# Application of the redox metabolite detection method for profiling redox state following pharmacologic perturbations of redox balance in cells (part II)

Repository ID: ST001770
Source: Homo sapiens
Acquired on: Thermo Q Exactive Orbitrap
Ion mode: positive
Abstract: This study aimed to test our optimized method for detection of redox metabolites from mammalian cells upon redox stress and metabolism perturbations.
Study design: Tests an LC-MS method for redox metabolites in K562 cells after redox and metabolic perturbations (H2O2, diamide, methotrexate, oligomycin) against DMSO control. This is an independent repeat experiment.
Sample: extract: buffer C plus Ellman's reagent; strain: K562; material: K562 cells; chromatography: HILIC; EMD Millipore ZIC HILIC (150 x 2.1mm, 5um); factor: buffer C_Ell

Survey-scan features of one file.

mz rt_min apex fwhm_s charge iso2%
138.102 10.71 9.0e4 218 - -
504.964 10.71 8.6e4 13 - -
120.966 10.71 8.6e4 15 - -
400.900 10.71 7.9e4 13 - -
187.079 10.71 7.8e4 11 - -
205.086 10.71 7.0e4 26 - -
357.933 10.71 6.9e4 11 - -
401.063 10.71 6.3e4 11 - -
290.268 10.71 6.3e4 20 - -
169.133 10.71 6.2e4 9 - -
193.133 10.71 5.7e4 13 - -
245.056 10.74 9.4e5 13 1 -
357.055 10.74 3.6e5 13 - -
271.041 10.74 2.6e5 13 - -
436.865 10.74 2.4e5 15 - -
638.927 10.74 1.7e5 11 - -
267.038 10.74 1.5e5 11 - -
207.005 10.74 1.4e5 15 - -
278.994 10.74 1.4e5 15 - -
239.148 10.74 1.3e5 159 - -
660.909 10.74 1.2e5 11 - -
667.121 10.74 1.1e5 15 - -
376.970 10.74 1.0e5 11 - -
474.948 10.74 8.9e4 9 - -
700.918 10.74 8.7e4 11 - -
88.021 10.74 7.5e4 9 - -
300.201 10.74 7.4e4 17 - -
494.938 10.74 6.7e4 9 - -
156.029 10.74 6.3e4 15 - -
265.008 10.74 6.2e4 9 - -
382.865 10.74 5.8e4 13 - -
648.795 10.74 4.7e4 11 - -
239.138 10.78 9.5e5 526 1 -
248.087 10.78 8.9e5 17 1 -
184.049 10.78 7.1e5 13 - -
171.005 10.78 4.5e5 11 - -
109.028 10.78 4.3e5 15 - -
184.065 10.78 3.7e5 35 - -
134.027 10.78 1.7e5 15 - -
313.143 10.78 1.6e5 517 - -
